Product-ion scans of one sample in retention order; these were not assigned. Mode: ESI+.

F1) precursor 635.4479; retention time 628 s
strong (>30%): 633.432 635.446
medium (5-30%): 132.096 132.991 134.105 157.049 157.081 199.090 264.325 297.050 307.104 348.165 393.185 406.284 410.237 505.305 523.332 524.322 569.302 574.444 587.525 617.404

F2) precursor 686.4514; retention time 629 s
strong (>30%): 683.497 684.496 686.458
medium (5-30%): 117.089 215.147 226.949 229.141 243.150 277.176 287.177 304.205 317.222 320.218 425.323 471.188 519.367 520.375 563.447 626.446 639.927 683.426 684.559

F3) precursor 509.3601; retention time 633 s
strong (>30%): 397.239 509.358
medium (5-30%): 80.946 104.086 168.122 197.115 242.944 256.262 259.068 268.235 305.216 343.125 343.221 344.939 370.204 381.789 440.195 459.415 469.371 471.380 507.327 507.342

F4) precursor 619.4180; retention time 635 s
strong (>30%): 619.420
medium (5-30%): 223.884 295.145 305.038 305.684 322.238 324.251 393.382 399.291 421.315 430.286 449.308 478.558 504.939 559.508 560.522 573.358 577.421 615.681 616.747 617.460 617.591

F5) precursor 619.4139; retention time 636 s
strong (>30%): 619.408
medium (5-30%): 87.046 96.928 157.123 172.033 176.066 224.100 240.193 250.072 300.930 380.249 383.146 426.315 488.044 493.341 559.287 559.512 566.390 574.370 580.998 616.435 617.424

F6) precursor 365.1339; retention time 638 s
strong (>30%): 108.998 116.986 131.088 156.892 166.155 184.887 184.917 190.898 192.147 268.302 285.296 318.725 349.339 363.160 363.316

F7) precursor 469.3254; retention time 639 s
strong (>30%): 116.052 127.075 161.037 176.064 184.971 198.957 203.991 214.839 216.070 233.153 237.073 280.981 296.892 315.164 356.091 368.357 379.315 413.002 419.194 431.324 467.198 467.402

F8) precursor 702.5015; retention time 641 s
strong (>30%): 101.095 115.075 149.136 157.126 171.098 177.121 237.000 311.838 321.189 371.234 374.325 399.250 457.791 533.136 534.376 584.232 589.383 590.381 698.938 699.437 699.964 702.503

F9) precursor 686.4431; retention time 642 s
strong (>30%): 87.043 157.081 157.099 186.122 197.115 206.136 216.919 222.153 229.138 244.844 273.190 346.281 371.195 510.831 533.415 607.379 616.503 618.521 683.442 686.447
medium (5-30%): 117.090 623.327

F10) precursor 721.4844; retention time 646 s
strong (>30%): 267.087 719.466 721.485
medium (5-30%): 179.071 233.154 273.186 281.139 285.093 287.194 324.158 391.291 392.740 464.267 495.223 547.389 551.326 577.520 639.415 663.480 682.509 703.499 718.414

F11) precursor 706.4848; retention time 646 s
strong (>30%): 99.077 176.075 184.159 186.131 198.930 229.150 233.175 309.170 329.830 356.723 537.329 559.454 567.405 583.879 589.512 591.486 619.392 702.445 703.003 703.630 704.467 704.975

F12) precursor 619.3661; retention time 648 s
strong (>30%): 616.579 619.365
medium (5-30%): 129.071 130.159 171.060 177.013 187.171 207.139 231.134 237.105 249.941 293.191 324.322 334.344 371.157 404.248 475.293 558.481 573.361 598.291 614.070 617.506

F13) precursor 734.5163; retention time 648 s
strong (>30%): 617.498 734.524
medium (5-30%): 115.077 157.121 158.129 206.896 215.146 215.166 291.234 337.846 405.272 438.290 496.860 516.901 579.329 618.506 622.394 640.295 647.408 667.567 721.482 732.468

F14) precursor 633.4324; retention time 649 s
strong (>30%): 631.405 633.430
medium (5-30%): 135.007 156.810 167.144 175.038 212.098 226.952 311.169 391.040 409.215 476.291 520.369 521.303 522.305 563.326 564.308 571.409 574.440 579.372 631.355 631.499

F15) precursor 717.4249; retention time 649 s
strong (>30%): 115.074 164.079 222.165 265.069 270.126 326.097 333.795 449.119 481.062 514.252 578.514 669.400 670.411 670.545 671.423 702.406
medium (5-30%): 84.866 237.148 253.147 469.762 483.332 703.408

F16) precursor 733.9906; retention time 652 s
strong (>30%): 108.085 117.092 157.121 159.136 173.115 175.136 185.077 206.137 207.124 215.146 233.172 272.198 438.794 467.236 504.319 535.137 591.488 615.346 730.533 730.610 731.483 733.988

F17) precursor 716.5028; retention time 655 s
strong (>30%): 335.219 603.417 716.500
medium (5-30%): 83.084 107.082 117.096 158.965 164.022 170.047 225.074 252.097 255.155 266.139 391.283 392.277 438.787 491.307 496.977 499.293 551.533 713.581 714.520

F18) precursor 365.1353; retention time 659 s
strong (>30%): 127.977 157.979 159.198 166.158 183.183 197.075 201.199 224.082 226.948 291.287 295.154 296.081 297.183 305.145 320.164 323.152 325.238 363.163 363.387

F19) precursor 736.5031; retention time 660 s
strong (>30%): 239.089 733.485 734.503 736.506
medium (5-30%): 131.031 182.146 195.071 195.104 208.850 221.080 237.075 257.101 257.135 279.085 293.173 294.176 298.141 617.513 673.464 675.470 733.974 734.595

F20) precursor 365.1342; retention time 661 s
strong (>30%): 90.983 123.115 124.085 136.106 162.048 167.102 169.988 183.185 184.898 264.325 293.065 303.797 305.129 349.328 352.403 363.313

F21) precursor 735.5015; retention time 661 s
strong (>30%): 733.490 735.506
medium (5-30%): 120.970 177.116 185.131 195.101 221.082 237.076 239.091 251.096 257.103 259.126 279.091 449.212 522.876 673.456 675.491 676.471 731.525 732.536 733.646 733.986

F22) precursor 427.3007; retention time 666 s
strong (>30%): 427.303
medium (5-30%): 67.097 117.010 118.966 143.101 158.973 185.126 191.977 205.098 221.227 273.071 287.127 324.315 357.140 369.435 371.160 372.162 373.147 383.271 424.487 425.229 425.281

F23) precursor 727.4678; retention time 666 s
strong (>30%): 89.061 145.103 158.960 175.956 255.083 287.693 294.138 296.122 331.721 345.725 391.273 453.316 530.351 556.031 641.523 685.035 685.428 685.498 686.438 687.439 725.154 725.850

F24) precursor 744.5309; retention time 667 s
strong (>30%): 744.535
medium (5-30%): 84.042 98.104 104.104 153.051 169.048 173.114 175.129 211.096 221.081 227.263 277.215 278.152 309.137 387.970 407.815 447.782 632.415 701.452 711.268 741.961 742.521

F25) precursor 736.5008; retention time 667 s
strong (>30%): 239.092 733.487 734.498 736.499
medium (5-30%): 169.998 184.101 186.122 193.085 237.077 241.093 308.151 402.745 547.354 549.393 647.424 655.549 675.462 675.497 681.333 699.510 733.955 734.544

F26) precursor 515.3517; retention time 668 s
strong (>30%): 515.348
medium (5-30%): 122.067 158.955 176.072 184.987 235.109 249.151 256.278 260.155 274.939 283.262 287.078 310.810 311.287 336.797 350.193 385.144 403.244 411.295 471.446 513.411 513.515

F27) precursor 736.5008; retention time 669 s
strong (>30%): 239.091 308.145 733.483 734.488 736.504
medium (5-30%): 124.997 193.091 211.097 216.925 237.079 243.939 307.135 369.221 519.271 597.502 599.496 621.352 623.375 647.419 676.497 699.396 733.549

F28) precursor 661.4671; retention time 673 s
strong (>30%): 661.463
medium (5-30%): 115.074 123.012 123.120 125.135 130.159 177.071 226.943 243.096 297.213 329.177 357.140 371.923 397.220 442.182 457.503 477.315 505.310 549.341 621.339 658.480 659.380

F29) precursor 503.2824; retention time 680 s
strong (>30%): 457.279 503.281
medium (5-30%): 82.947 106.959 184.893 226.943 232.984 261.923 272.943 284.814 318.204 356.029 363.142 371.194 394.791 398.235 399.238 400.256 403.792 434.216 458.268 501.320

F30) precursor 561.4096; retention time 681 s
strong (>30%): 559.517 561.406
medium (5-30%): 80.949 107.969 132.984 190.899 217.101 282.274 302.987 337.171 337.967 351.177 421.360 449.287 470.318 492.293 521.226 542.947 559.328 559.378 559.432 559.854

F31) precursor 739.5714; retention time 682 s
strong (>30%): 272.130 308.150 575.430 630.397 735.435 736.478 737.462 739.562
medium (5-30%): 159.972 175.965 177.116 227.954 326.208 328.168 511.294 572.383 586.398 606.821 628.758 661.766 665.848 700.002

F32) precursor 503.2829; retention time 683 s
strong (>30%): 457.279 503.280
medium (5-30%): 80.948 106.061 152.067 161.030 184.896 200.853 226.952 233.938 255.080 269.004 307.147 308.130 367.169 369.248 411.273 443.149 449.359 450.312 501.325 501.376

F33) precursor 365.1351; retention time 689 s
strong (>30%): 88.078 138.050 158.963 172.981 174.940 183.027 183.186 184.169 184.882 191.179 249.074 252.069 286.689 304.129 324.329 349.313 350.335

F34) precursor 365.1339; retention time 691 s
strong (>30%): 87.098 90.978 101.059 149.095 163.001 163.145 167.158 176.072 183.184 184.885 214.049 225.005 226.951 229.085 305.151 305.203 347.170 349.315 355.438

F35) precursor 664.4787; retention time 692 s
strong (>30%): 661.462 662.466 664.476
medium (5-30%): 117.089 132.098 173.119 218.913 226.950 228.950 510.569 530.999 538.587 564.474 565.551 573.355 606.699 607.379 660.500 660.886 661.207 662.124 662.912

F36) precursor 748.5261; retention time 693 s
strong (>30%): 688.504 748.528
medium (5-30%): 90.976 125.070 128.080 135.128 138.102 226.950 244.945 264.152 269.869 447.364 598.339 639.430 666.519 667.527 689.514 702.385 703.403 744.542 745.542 746.540

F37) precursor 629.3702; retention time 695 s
strong (>30%): 629.371
medium (5-30%): 90.988 103.038 133.110 243.197 243.951 244.091 259.918 317.034 322.234 340.848 350.721 389.173 392.203 408.326 467.226 496.176 496.269 551.329 617.037 626.410 627.556

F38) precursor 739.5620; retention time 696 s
strong (>30%): 575.431 576.422 739.556
medium (5-30%): 177.024 200.130 223.103 231.201 306.130 306.193 404.325 463.305 495.245 515.109 551.330 565.362 607.429 682.500 683.504 735.536 736.458 737.019 737.498

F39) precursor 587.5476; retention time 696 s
strong (>30%): 587.547
medium (5-30%): 107.965 127.152 135.010 158.967 171.107 175.035 193.048 276.139 293.914 298.022 302.019 337.964 431.282 460.917 519.323 554.379 583.894 584.870 585.302 585.407 585.512

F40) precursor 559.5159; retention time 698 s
strong (>30%): 559.517
medium (5-30%): 97.062 107.970 112.109 135.021 158.963 177.109 183.063 216.920 233.884 249.188 252.876 305.241 330.023 337.170 357.194 439.154 515.328 557.361 557.438 557.491 557.529

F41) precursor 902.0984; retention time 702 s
strong (>30%): 87.044 200.119 229.144 287.188 899.618 900.125 902.098
medium (5-30%): 101.092 145.088 157.103 175.130 186.125 203.129 206.132 235.161 258.165 267.170 296.183 377.262 732.962 736.459 816.039

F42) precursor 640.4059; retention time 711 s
strong (>30%): 177.120 181.056 203.096 205.101 216.925 255.172 273.202 283.256 287.268 293.988 301.708 415.286 453.286 497.374 504.453 505.319 554.603 575.951 582.486 632.587 638.594 640.405

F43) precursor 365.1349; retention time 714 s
strong (>30%): 92.981 152.015 158.962 163.008 173.099 182.893 183.183 201.075 226.955 227.959 233.197 247.123 293.235 305.153 307.153 315.833 352.206 365.130

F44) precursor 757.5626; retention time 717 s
strong (>30%): 757.562
medium (5-30%): 117.085 224.942 225.038 237.155 238.848 244.168 267.175 273.197 284.252 329.304 387.210 424.259 487.313 515.366 542.091 645.433 656.707 737.578 747.497 753.237 755.610

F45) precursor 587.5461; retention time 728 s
strong (>30%): 585.529 587.548
medium (5-30%): 132.110 146.998 162.993 165.091 191.074 219.170 226.955 230.983 282.093 329.704 360.216 362.010 371.171 458.715 529.427 565.890 570.620 584.594 584.879 585.489

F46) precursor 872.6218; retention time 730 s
strong (>30%): 872.623
medium (5-30%): 74.922 99.080 177.116 200.119 204.131 214.147 216.931 226.959 243.940 273.190 289.964 317.234 331.207 381.189 598.014 605.211 752.965 799.202 812.617 813.603 870.606

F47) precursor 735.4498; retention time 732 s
strong (>30%): 226.951 735.449
medium (5-30%): 87.042 177.116 242.275 262.927 282.082 283.269 327.962 341.135 346.972 362.938 371.155 433.860 454.352 467.198 591.510 651.540 732.510 732.548 733.550 733.638

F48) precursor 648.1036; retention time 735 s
strong (>30%): 101.098 115.076 174.938 215.146 226.949 233.186 242.926 268.899 283.286 288.949 328.064 331.247 354.886 361.179 433.869 464.405 502.967 511.564 590.372 644.902 645.481 645.568

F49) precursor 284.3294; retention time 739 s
strong (>30%): 186.051
medium (5-30%): 80.947 115.048 134.100 146.060 147.067 149.083 154.060 160.089 172.075 174.052 175.060 186.235 188.068 189.074 200.071 201.088 202.082 208.203 211.134 216.100 284.326

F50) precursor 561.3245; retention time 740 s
strong (>30%): 559.380 559.517 561.322
medium (5-30%): 124.097 126.100 162.048 194.070 316.218 335.235 357.143 370.138 399.239 433.285 491.327 492.478 503.011 503.439 515.319 516.353 558.558 559.282 559.467

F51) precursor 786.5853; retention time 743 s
strong (>30%): 786.585
medium (5-30%): 87.044 101.100 130.155 176.067 179.178 200.946 229.135 251.092 276.178 301.891 335.133 372.153 376.229 453.283 531.195 560.334 618.448 654.239 727.459 783.471 784.573

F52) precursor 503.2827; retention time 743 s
strong (>30%): 503.281
medium (5-30%): 110.884 135.000 161.022 162.049 186.888 187.996 227.951 233.039 233.917 254.141 270.139 301.245 302.319 345.183 374.027 399.234 400.233 445.247 457.277 457.406 501.423

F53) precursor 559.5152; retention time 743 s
strong (>30%): 559.520
medium (5-30%): 90.977 123.036 158.017 158.971 176.067 215.125 218.921 278.283 317.089 319.269 328.946 359.134 360.964 458.287 494.223 499.331 507.341 513.485 545.572 557.433 557.486

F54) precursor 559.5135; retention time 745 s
strong (>30%): 559.515
medium (5-30%): 80.945 82.945 102.947 135.002 171.101 211.085 216.928 238.920 242.947 283.262 350.261 354.002 415.245 421.074 473.258 497.174 505.864 515.320 543.266 552.423 557.437

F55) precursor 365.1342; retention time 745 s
strong (>30%): 81.966 90.974 136.085 145.103 162.053 165.188 183.186 184.173 199.225 208.764 226.958 238.945 265.234 297.194 306.150 324.325

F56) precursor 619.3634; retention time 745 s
strong (>30%): 619.364
medium (5-30%): 101.066 123.943 176.059 186.122 210.113 216.913 218.856 260.034 281.062 293.133 302.208 374.907 375.019 432.168 471.176 484.197 529.321 573.363 616.576 617.390 617.452

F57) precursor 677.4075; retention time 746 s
strong (>30%): 677.407
medium (5-30%): 175.954 200.126 200.949 233.181 239.880 248.068 291.230 298.031 329.155 333.726 400.241 438.810 441.308 475.332 585.546 603.138 607.070 623.402 632.400 633.382 674.402

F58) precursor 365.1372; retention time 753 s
strong (>30%): 105.070 158.971 159.076 161.020 214.951 234.130 251.080 299.168 305.157 328.186 349.313 353.229 365.141
medium (5-30%): 67.894

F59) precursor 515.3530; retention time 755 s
strong (>30%): 515.355
medium (5-30%): 107.966 109.104 158.966 162.049 175.031 176.062 244.944 283.273 310.836 329.271 355.208 407.251 412.265 439.164 447.195 447.856 474.306 513.305 513.339 513.413 513.462

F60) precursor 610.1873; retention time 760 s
strong (>30%): 221.085 267.003 285.010 299.063 355.071
medium (5-30%): 149.046 167.057 168.056 222.086 239.098 239.134 240.095 281.050 286.022 344.980 356.070 357.069 400.991 415.035 418.997 420.997 489.056

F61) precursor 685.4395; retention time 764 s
strong (>30%): 683.440 683.558 685.438
medium (5-30%): 85.097 89.061 107.965 135.001 175.130 186.131 218.919 242.920 278.181 295.915 314.127 342.773 359.211 380.124 398.959 429.122 464.201 509.176 640.615

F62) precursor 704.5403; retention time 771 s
strong (>30%): 286.142 304.155 305.153 323.168 351.158 434.290 462.284 592.403 619.392
medium (5-30%): 149.095 158.965 176.141 226.948 276.150 282.056 350.162 350.681 388.272 429.289 452.829 463.279 537.480

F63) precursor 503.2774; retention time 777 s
strong (>30%): 457.276 503.272
medium (5-30%): 124.080 151.071 158.966 161.018 183.052 218.070 222.213 252.865 283.266 284.294 306.725 353.213 371.141 403.352 437.220 458.273 458.304 475.309 501.166 501.370

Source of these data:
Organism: Staphylococcus aureus
Acquired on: maXis
Preparation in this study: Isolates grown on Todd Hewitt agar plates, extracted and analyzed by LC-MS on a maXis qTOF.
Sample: medium: Todd Hewitt agar; material: clinical isolate from cystic fibrosis patient
Title: CF Strains Todd Hewitt Agar
Repository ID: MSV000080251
